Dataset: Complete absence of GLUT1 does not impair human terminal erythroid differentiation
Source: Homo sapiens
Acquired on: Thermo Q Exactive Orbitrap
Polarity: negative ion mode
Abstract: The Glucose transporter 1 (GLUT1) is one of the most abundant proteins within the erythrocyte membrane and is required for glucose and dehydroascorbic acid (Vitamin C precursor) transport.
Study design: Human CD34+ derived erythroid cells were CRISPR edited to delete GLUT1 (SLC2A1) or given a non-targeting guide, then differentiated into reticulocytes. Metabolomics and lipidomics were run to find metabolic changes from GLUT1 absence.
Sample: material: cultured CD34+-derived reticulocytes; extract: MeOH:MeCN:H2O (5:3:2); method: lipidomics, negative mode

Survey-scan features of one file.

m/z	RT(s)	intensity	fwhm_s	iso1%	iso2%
391.317	260	4.0e4	64	-	-
145.864	260	3.9e4	7	-	-
146.866	260	2.8e4	34	-	-
341.174	260	2.5e4	49	-	-
366.221	260	2.2e4	56	-	-
277.145	260	2.2e4	19	-	-
401.182	260	2.1e4	49	-	-
695.300	260	2.0e4	34	-	-
264.950	260	2.0e4	9	-	-
876.146	260	1.8e4	4	-	-
179.071	260	1.6e4	4	-	-
156.017	260	9.3e4	60	-	-
165.058	260	3.4e4	66	-	-
331.177	260	2.6e4	68	-	-
270.216	260	1.8e4	20	-	-
269.103	260	1.8e4	7	-	-
487.256	260	1.3e4	3	-	-
489.250	261	5.3e4	73	-	-
417.213	261	2.7e4	64	-	-
415.198	261	2.4e4	58	-	-
130.995	261	2.3e4	47	-	-
147.860	261	2.2e4	50	-	-
534.135	261	2.0e4	29	-	-
431.193	261	2.0e4	23	-	-
285.098	261	1.4e4	3	-	-
219.875	261	1.4e4	3	-	-
371.097	261	4.6e4	59	-	-
257.176	261	2.7e4	70	-	-
239.946	261	1.8e4	12	-	-
311.223	261	1.8e4	5	-	-
299.044	261	1.7e4	8	-	-
207.070	261	1.7e4	5	-	-
523.378	261	1.6e4	9	-	-
171.833	261	1.6e4	6	-	-
241.973	261	1.5e4	7	-	-
182.082	261	1.5e4	9	-	-
263.950	262	1.6e5	62	-	-
153.022	262	3.1e4	65	-	-
367.262	262	2.9e4	53	-	-
245.903	262	1.9e4	2	-	-
213.963	262	1.8e4	11	-	-
227.108	262	4.8e4	75	-	-
227.092	262	3.0e4	71	-	-
301.166	262	2.6e4	64	-	-
225.113	262	2.4e4	59	-	-
445.243	262	2.4e4	52	-	-
403.198	262	2.3e4	61	-	-
343.213	262	1.8e4	17	-	-
195.851	262	1.8e4	29	-	-
220.920	262	1.6e4	6	-	-
325.185	263	1.6e5	70	-	-
375.182	263	8.5e4	72	-	-
301.145	263	7.2e4	75	-	-
157.050	263	3.4e4	75	-	-
502.209	263	2.8e4	59	-	-
167.071	263	1.9e4	19	-	-
170.910	263	1.9e4	15	-	-
341.161	263	1.8e4	9	-	-
968.196	263	1.6e4	3	-	-
331.140	263	3.1e4	71	-	-
178.977	263	1.9e4	14	-	-
289.032	263	1.8e4	24	-	-
459.260	263	1.5e4	7	-	-
201.149	263	1.5e4	8	-	-
190.985	264	1.8e4	19	-	-
183.930	264	1.6e4	9	-	-
447.135	264	3.6e4	68	-	-
231.124	264	2.2e4	53	-	-
285.171	264	2.0e4	33	-	-
421.187	264	2.0e4	23	-	-
329.124	264	1.7e4	3	-	-
128.034	264	1.4e4	3	-	-
326.188	264	3.3e4	69	-	-
567.007	264	2.5e4	30	-	-
371.208	264	2.3e4	30	-	-
385.187	264	2.1e4	36	-	-
717.614	264	1.8e4	14	-	-
375.294	264	1.7e4	20	-	-
311.223	264	1.6e4	8	-	-
253.181	264	1.6e4	3	-	-
245.984	264	1.5e4	6	-	-
473.282	264	1.5e4	6	-	-
139.006	265	1.4e5	70	-	-
286.000	265	3.7e4	72	-	-
145.864	265	3.6e4	5	-	-
359.172	265	3.2e4	66	-	-
327.255	265	2.4e4	66	-	-
376.185	265	2.2e4	55	-	-
206.974	265	5.1e4	50	-	-
387.203	265	3.6e4	72	-	-
465.127	265	2.4e4	57	-	-
375.167	265	2.1e4	11	-	-
357.229	265	1.7e4	5	-	-
211.170	265	1.6e4	15	-	-
327.145	266	2.3e4	62	-	-
383.281	266	1.7e4	9	-	-
352.124	266	1.6e4	11	-	-
876.146	266	1.5e4	10	-	-
478.253	266	1.2e5	73	-	-
437.208	266	5.9e4	73	-	-
214.903	266	3.3e4	29	-	-
283.192	266	2.6e4	74	-	-
313.239	266	2.5e4	68	-	-
306.135	266	1.6e4	9	-	-
241.108	267	4.8e4	93	-	-
137.027	267	4.4e4	75	-	-
299.150	267	3.7e4	83	-	-
403.000	267	3.3e4	30	-	-
269.176	267	2.0e4	27	-	-
270.216	267	1.8e4	7	-	-
317.059	267	1.8e4	7	-	-
158.081	267	1.4e4	6	-	-
167.037	267	1.4e4	4	-	-
485.004	267	3.2e4	26	-	-
761.391	267	2.2e4	27	-	-
241.056	267	1.8e4	13	-	-
481.302	267	1.7e4	4	-	-
649.011	267	1.6e4	2	-	-
287.187	267	1.5e4	4	-	-
139.075	267	1.5e4	5	-	-
429.213	267	2.3e4	59	-	-
259.082	267	2.1e4	34	-	-
266.152	267	1.9e4	59	-	-
433.209	267	1.6e4	6	-	-
294.135	267	1.3e4	5	-	-
243.087	268	2.3e4	62	-	-
333.156	268	1.7e4	22	-	-
341.270	268	2.0e4	42	-	-
355.177	268	1.9e4	16	-	-
411.348	268	1.9e4	34	-	-
325.311	268	1.8e4	15	-	-
968.195	268	1.8e4	17	-	-
186.113	268	1.4e4	4	-	-
229.072	268	1.4e4	5	-	-
166.993	269	6.6e4	88	-	-
271.119	269	5.0e4	94	-	-
187.061	269	3.1e4	75	-	-
215.902	269	1.7e4	15	-	-
615.298	269	1.7e4	6	-	-
840.577	269	1.5e4	4	-	-
207.070	269	1.5e4	4	-	-
537.383	269	1.4e4	3	-	-
169.050	269	1.8e4	8	-	-
417.192	270	1.2e5	78	-	-
478.216	270	2.0e4	28	-	-
341.161	270	1.9e4	13	-	-
423.385	270	1.8e4	14	-	-
227.990	270	1.7e4	4	-	-
383.317	270	1.4e4	3	-	-
701.334	270	2.7e4	69	-	-
283.155	270	2.3e4	61	-	-
171.884	270	1.7e4	9	-	-
490.253	270	1.7e4	15	-	-
285.098	270	1.5e4	6	-	-
151.006	270	1.3e4	4	-	-
297.153	271	6.1e4	69	-	-
317.161	271	3.9e4	70	-	-
168.989	271	3.5e4	76	-	-
320.997	271	2.5e4	28	-	-
269.140	271	2.0e4	62	-	-
398.116	271	2.0e4	19	-	-
649.010	271	1.8e4	3	-	-
329.125	271	1.8e4	8	-	-
413.218	271	1.6e4	21	-	-
317.197	271	1.6e4	7	-	-
172.097	271	1.6e4	4	-	-
359.208	271	1.5e4	4	-	-
289.992	271	1.5e4	4	-	-
145.864	271	3.2e4	8	-	-
551.033	271	2.2e4	28	-	-
299.223	271	1.8e4	27	-	-
495.216	271	1.6e4	4	-	-
273.098	271	2.7e4	67	-	-
443.229	271	1.7e4	11	-	-
453.395	271	1.7e4	10	-	-
526.253	272	1.0e5	74	-	-
453.169	272	7.9e4	69	31	-
243.124	272	3.8e4	77	-	-
455.203	272	3.4e4	56	-	-
371.172	272	2.5e4	61	-	-
341.197	272	2.3e4	53	-	-
429.124	272	2.1e4	50	-	-
373.315	272	1.9e4	2	-	-
311.150	272	1.9e4	16	-	-
1160.169	272	1.8e4	4	-	-
327.218	272	1.6e4	5	-	-
401.073	272	1.5e4	5	-	-
375.294	272	1.4e4	3	-	-
257.212	272	1.5e4	6	-	-
239.096	273	4.5e4	51	-	-
301.130	273	3.0e4	67	-	-
343.177	273	2.2e4	59	-	-
211.170	273	1.7e4	5	-	-
264.950	273	1.6e4	6	-	-
229.108	273	3.4e4	71	-	-
310.004	273	2.2e4	52	-	-
587.341	273	1.7e4	11	-	-
128.034	273	1.3e4	4	-	-
329.161	273	4.6e4	95	-	-
299.187	273	2.9e4	70	-	-
241.145	273	2.8e4	72	-	-
253.181	273	1.4e4	6	-	-
194.853	274	1.9e4	11	-	-
195.851	274	1.8e4	9	-	-
302.148	274	1.7e4	16	-	-
131.070	274	1.3e4	7	-	-
288.995	274	7.7e4	89	-	-
391.286	274	4.0e4	72	-	-
418.196	274	3.4e4	72	-	-
373.187	274	3.3e4	70	-	-
567.297	274	3.2e4	70	-	-
355.177	274	2.0e4	11	-	-
459.224	274	2.0e4	18	-	-
347.171	274	1.6e4	20	-	-
227.990	274	1.4e4	17	-	-
387.167	275	2.3e4	40	-	-
355.286	275	1.6e4	11	-	-
213.077	275	2.9e4	79	-	-
357.156	275	2.2e4	41	-	-
285.098	275	1.7e4	6	-	-
361.187	275	1.5e4	3	-	-
1099.202	275	1.3e4	5	-	-
438.177	276	6.0e4	64	-	-
217.108	276	3.6e4	74	-	-
369.301	276	2.7e4	67	-	-
425.364	276	1.9e4	10	-	-
357.229	276	1.5e4	5	-	-
215.902	276	1.5e4	5	-	-
1158.171	276	2.6e4	62	-	-
399.203	276	1.6e4	3	-	-
207.070	276	1.5e4	5	-	-
399.239	276	1.5e4	4	-	-
195.102	276	1.5e4	3	-	-
145.864	277	2.9e4	2	-	-
313.130	277	2.4e4	54	-	-
297.135	277	2.1e4	28	-	-
267.124	277	1.6e4	11	-	-
429.055	277	1.6e4	3	-	-
455.166	277	2.8e4	67	-	-
215.165	277	2.3e4	62	-	-
255.160	277	1.9e4	29	-	-
438.108	277	1.8e4	6	-	-
471.261	277	1.7e4	26	-	-
343.140	278	2.5e4	56	-	-
172.097	278	1.5e4	7	-	-
477.214	278	6.5e4	72	-	-
209.945	278	4.7e4	3	-	-
415.234	278	2.8e4	60	-	-
271.192	278	2.5e4	37	-	-
445.209	278	1.8e4	22	-	-
269.103	278	1.6e4	12	-	-
215.092	279	6.4e4	104	-	-
213.113	279	2.7e4	74	-	-
259.155	279	2.5e4	63	-	-
333.156	279	2.0e4	6	-	-
317.197	279	1.5e4	3	-	-
288.031	279	1.5e5	89	-	-
335.026	279	2.7e4	58	-	-
719.344	279	2.4e4	57	-	-
179.074	279	2.2e4	49	-	-
375.202	279	2.1e4	18	-	-
311.223	279	1.5e4	5	-	-
397.333	280	2.5e4	59	-	-
329.125	280	1.7e4	3	-	-
949.164	280	1.6e4	3	-	-
287.187	280	1.6e4	10	-	-
259.119	280	3.8e4	69	-	-
215.129	280	3.1e4	72	-	-
343.213	280	2.4e4	9	-	-
289.129	280	2.2e4	62	-	-
221.067	280	1.6e4	11	-	-
291.160	280	1.3e4	5	-	-
315.181	281	2.9e4	71	-	-
285.135	281	2.7e4	60	-	-
317.124	281	2.1e4	55	-	-
277.145	281	2.0e4	14	-	-
337.023	281	1.8e4	14	-	-
325.166	281	1.6e4	24	-	-
375.166	281	2.0e4	8	-	-
417.323	281	1.7e4	3	-	-
373.151	281	1.6e4	3	-	-
373.315	281	1.5e4	7	-	-
374.054	282	3.7e4	61	-	-
287.150	282	2.5e4	46	-	-
249.892	282	2.3e4	29	-	-
299.114	282	2.0e4	36	-	-
347.035	282	1.7e4	3	-	-
192.880	282	1.5e4	5	-	-
244.965	282	9.2e4	39	-	-
280.024	282	2.8e4	67	-	-
431.229	282	2.7e4	64	-	-
247.820	282	1.7e4	3	-	-
431.053	282	1.6e4	4	-	-
285.098	282	1.5e4	2	-	-
187.884	282	4.5e4	56	-	-
218.922	282	4.2e4	37	-	-
257.947	282	4.2e4	34	-	-
145.864	282	4.1e4	7	-	-
377.086	282	3.6e4	4	-	-
193.853	283	9.3e4	60	-	-
213.926	283	4.4e4	73	-	-
195.851	283	2.5e4	5	-	-
249.817	283	1.7e4	11	-	-
220.920	283	1.6e4	14	-	-
229.072	283	1.4e4	10	-	-
211.929	283	1.2e5	75	-	-
143.867	283	7.6e4	65	-	-
220.873	283	7.6e4	71	-	-
195.933	283	6.6e4	7	-	-
155.910	283	4.2e4	54	-	-
197.906	283	3.7e4	23	-	-
157.907	283	3.1e4	50	-	-
179.955	283	2.7e4	11	-	-
169.833	283	2.5e4	4	-	-
197.930	283	2.3e4	3	-	-
211.919	283	2.2e4	3	-	-
194.877	283	2.2e4	3	-	-
262.883	283	2.1e4	2	-	-
215.902	283	2.0e4	4	-	-
152.936	283	1.6e4	2	-	-
176.960	283	1.4e4	4	-	-
190.859	284	1.4e5	71	-	-
219.977	284	1.3e5	4	-	-
174.828	284	1.3e5	4	-	-
192.856	284	1.0e5	70	-	-
238.969	284	8.6e4	6	-	-
144.865	284	7.8e4	72	-	-
176.980	284	6.7e4	4	-	-
237.950	284	5.8e4	9	-	-
194.955	284	5.6e4	3	-	-
146.862	284	5.6e4	72	-	-
341.109	284	5.5e4	5	-	-
222.952	284	4.4e4	20	-	-
176.825	284	4.3e4	3	-	-
204.000	284	4.3e4	4	-	-
132.867	284	3.8e4	3	-	-
186.886	284	3.8e4	18	-	-
434.219	284	3.6e4	11	-	-
202.987	284	3.1e4	4	-	-
177.905	284	3.1e4	4	-	-
322.839	284	2.9e4	2	-	-
179.902	284	2.7e4	3	-	-
1159.170	284	2.5e4	69	-	-
239.946	284	2.4e4	15	-	-
392.965	284	2.3e4	2	-	-
134.864	284	2.1e4	3	-	-
289.903	284	2.0e4	2	-	-
206.921	284	1.8e4	3	-	-
127.872	284	1.8e4	7	-	-
374.993	284	1.4e4	2	-	-
210.931	284	1.6e5	30	-	-
197.852	284	9.7e4	5	-	-
212.927	284	7.8e4	9	-	-
195.855	284	7.0e4	3	-	-
217.878	284	6.0e4	3	-	-
317.977	284	5.9e4	3	-	-
236.992	284	5.8e4	3	-	-
204.924	284	5.3e4	3	-	-
244.897	284	5.1e4	3	-	-
231.943	284	4.8e4	4	-	-
220.996	284	4.4e4	4	-	-
213.905	284	4.1e4	31	-	-
199.849	284	3.8e4	4	-	-
214.924	284	3.1e4	5	-	-
178.978	284	3.0e4	4	-	-
295.820	284	2.9e4	2	-	-
171.884	284	2.8e4	6	-	-
188.883	284	2.7e4	42	-	-
190.985	284	2.7e4	5	-	-
320.842	284	2.6e4	2	-	-
365.032	284	2.6e4	2	-	-
293.823	284	2.5e4	2	-	-
274.962	284	2.2e4	2	-	-
301.981	284	2.1e4	2	-	-
219.875	284	2.1e4	7	-	-
201.848	284	1.8e4	2	-	-
356.965	284	1.7e4	2	-	-
316.979	285	1.1e5	3	-	-
299.007	285	1.1e5	3	-	-
283.029	285	7.2e4	3	-	-
381.010	285	4.7e4	3	-	-
271.941	285	4.1e4	4	-	-
399.980	285	3.0e4	3	-	-
337.237	285	2.3e4	21	-	-
292.935	285	2.2e4	2	-	-
148.969	285	1.8e4	6	-	-
338.938	285	1.6e4	2	-	-
209.079	285	1.5e4	2	-	-
398.982	285	7.0e4	3	-	-
168.002	285	5.5e4	4	-	-
180.923	285	5.0e4	4	-	-
185.911	285	4.7e4	9	-	-
280.979	285	4.6e4	2	-	-
362.982	285	4.5e4	2	-	-
469.030	285	4.2e4	4	-	-
318.974	285	4.1e4	3	-	-
225.994	285	3.6e4	2	-	-
182.921	285	3.4e4	5	-	-
480.986	285	3.3e4	2	-	-
390.001	285	2.9e4	2	-	-
